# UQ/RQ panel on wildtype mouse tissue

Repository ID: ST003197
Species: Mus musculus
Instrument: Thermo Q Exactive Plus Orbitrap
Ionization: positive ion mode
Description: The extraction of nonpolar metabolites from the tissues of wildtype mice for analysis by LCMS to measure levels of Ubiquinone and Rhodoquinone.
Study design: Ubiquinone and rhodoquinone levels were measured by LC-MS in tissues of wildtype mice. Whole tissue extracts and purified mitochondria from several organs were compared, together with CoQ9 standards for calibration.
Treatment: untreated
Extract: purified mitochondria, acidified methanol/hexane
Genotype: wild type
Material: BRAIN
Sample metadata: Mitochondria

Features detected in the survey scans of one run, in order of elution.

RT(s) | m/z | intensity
665 | 908.495 | 2.9e4
665 | 945.481 | 3.5e4
665 | 854.569 | 2.8e4
665 | 933.541 | 3.7e4
665 | 821.637 | 3.1e4
666 | 759.626 | 4.5e4
666 | 868.608 | 3.5e4
666 | 897.472 | 3.3e4
666 | 705.562 | 3.1e4
666 | 831.489 | 5.2e4
666 | 914.455 | 3.0e4
666 | 854.484 | 2.8e4
666 | 821.615 | 2.8e4
666 | 828.564 | 4.8e4
667 | 886.545 | 6.8e4
667 | 852.490 | 4.1e4
667 | 803.581 | 3.2e4
668 | 822.615 | 3.1e4
668 | 705.555 | 3.1e4
668 | 821.638 | 3.2e4
668 | 613.518 | 4.9e4
668 | 803.570 | 3.4e4
668 | 923.497 | 3.0e4
668 | 875.486 | 5.5e4
668 | 759.577 | 5.1e4
669 | 819.574 | 5.3e4
669 | 930.596 | 2.7e4
669 | 798.538 | 6.6e4
669 | 925.512 | 6.8e4
669 | 841.561 | 4.0e4
669 | 864.525 | 2.7e4
669 | 802.566 | 6.4e4
670 | 789.524 | 6.5e4
670 | 897.477 | 3.2e4
670 | 927.520 | 2.8e4
670 | 818.558 | 9.1e4
670 | 886.568 | 6.4e4
670 | 820.633 | 5.5e4
670 | 868.586 | 2.8e4
670 | 759.554 | 5.3e4
671 | 890.435 | 5.5e4
671 | 854.570 | 4.3e4
671 | 771.498 | 4.1e4
671 | 844.559 | 3.6e4
671 | 890.615 | 3.3e4
671 | 939.474 | 2.9e4
672 | 770.535 | 5.1e4
672 | 856.565 | 3.5e4
672 | 773.533 | 7.7e4
672 | 853.499 | 3.0e4
672 | 923.504 | 2.7e4
672 | 866.461 | 5.5e4
672 | 933.533 | 3.9e4
672 | 852.486 | 4.5e4
672 | 856.501 | 3.1e4
673 | 771.514 | 3.5e4
673 | 760.225 | 6.6e4
673 | 867.483 | 3.2e4
673 | 759.554 | 6.2e4
674 | 867.494 | 2.9e4
674 | 708.505 | 2.8e4
674 | 856.566 | 3.0e4
675 | 803.565 | 4.4e4
675 | 826.558 | 3.1e4
675 | 822.608 | 3.4e4
675 | 829.547 | 3.3e4
675 | 861.520 | 6.7e4
675 | 852.485 | 4.7e4
675 | 868.462 | 2.9e4
675 | 890.464 | 5.7e4
675 | 818.563 | 1.0e5
676 | 759.624 | 5.9e4
676 | 773.533 | 5.3e4
676 | 930.596 | 2.8e4
676 | 912.586 | 4.5e4
676 | 884.536 | 4.3e4
676 | 855.537 | 2.7e4
676 | 894.476 | 4.7e4
676 | 832.257 | 3.7e4
677 | 717.530 | 3.9e4
677 | 882.509 | 9.9e4
677 | 864.525 | 2.9e4
677 | 916.456 | 2.7e4
677 | 704.558 | 7.5e4
677 | 890.606 | 2.7e4
677 | 863.543 | 4.0e4
677 | 745.560 | 2.8e4
677 | 600.505 | 5.7e4
678 | 759.576 | 6.3e4
678 | 798.530 | 6.0e4
678 | 855.537 | 3.3e4
678 | 856.567 | 4.0e4
678 | 908.507 | 5.7e4
678 | 832.242 | 3.8e4
678 | 820.610 | 6.1e4
678 | 912.579 | 4.7e4
678 | 826.556 | 2.9e4
678 | 875.494 | 2.9e4
679 | 772.507 | 1.0e5
679 | 874.475 | 5.2e4
679 | 828.555 | 5.1e4
679 | 933.524 | 3.6e4
679 | 924.737 | 2.7e4
679 | 793.246 | 8.2e4
679 | 852.490 | 5.2e4
679 | 759.625 | 5.2e4
679 | 925.508 | 3.7e4
679 | 926.527 | 2.9e4
680 | 773.530 | 4.6e4
680 | 866.459 | 5.6e4
680 | 855.544 | 3.5e4
680 | 862.507 | 6.3e4
680 | 803.568 | 3.6e4
680 | 903.598 | 7.5e4
680 | 895.479 | 2.9e4
681 | 908.512 | 5.7e4
681 | 884.446 | 4.9e4
681 | 772.510 | 8.9e4
681 | 798.530 | 5.2e4
681 | 868.476 | 3.1e4
682 | 760.869 | 3.0e4
682 | 745.569 | 2.8e4
682 | 898.729 | 3.5e4
682 | 703.560 | 4.9e4
682 | 792.073 | 3.0e4
682 | 976.423 | 2.9e4
682 | 933.525 | 2.9e4
682 | 932.510 | 2.8e4
682 | 882.479 | 1.1e5
682 | 908.504 | 5.3e4
682 | 861.518 | 6.9e4
682 | 856.566 | 3.9e4
682 | 820.632 | 8.5e4
683 | 866.463 | 5.1e4
683 | 771.516 | 3.1e4
683 | 874.488 | 5.2e4
683 | 821.617 | 4.9e4
683 | 813.025 | 2.7e4
683 | 829.553 | 3.4e4
683 | 759.554 | 7.7e4
683 | 885.568 | 8.4e4
683 | 852.503 | 4.5e4
683 | 856.592 | 4.1e4
683 | 773.577 | 3.7e4
683 | 718.549 | 3.0e4
683 | 885.541 | 6.7e4
683 | 912.578 | 4.5e4
684 | 798.555 | 3.6e4
684 | 903.600 | 6.6e4
684 | 863.534 | 4.2e4
684 | 773.530 | 5.0e4
684 | 907.599 | 3.8e4
684 | 874.491 | 4.2e4
684 | 907.587 | 3.6e4
685 | 874.477 | 4.5e4
685 | 802.565 | 4.3e4
685 | 926.517 | 2.7e4
685 | 867.479 | 2.8e4
685 | 734.671 | 4.3e4
685 | 792.072 | 3.3e4
685 | 772.578 | 7.6e4
685 | 903.569 | 6.1e4
685 | 829.545 | 2.8e4
685 | 854.560 | 7.5e4
685 | 852.490 | 5.1e4
686 | 883.534 | 6.4e4
686 | 912.555 | 4.4e4
686 | 705.559 | 3.2e4
686 | 759.626 | 6.9e4
686 | 820.609 | 6.8e4
686 | 760.867 | 3.0e4
686 | 803.563 | 3.9e4
686 | 785.582 | 7.5e4
686 | 903.597 | 6.1e4
687 | 856.587 | 4.5e4
687 | 759.554 | 8.1e4
687 | 798.536 | 4.4e4
687 | 932.513 | 3.0e4
688 | 885.567 | 8.2e4
688 | 705.565 | 2.7e4
688 | 773.580 | 3.5e4
688 | 875.493 | 2.7e4
688 | 821.628 | 4.6e4
688 | 802.556 | 4.3e4
689 | 802.567 | 3.5e4
689 | 904.445 | 3.3e4
689 | 793.154 | 3.2e4
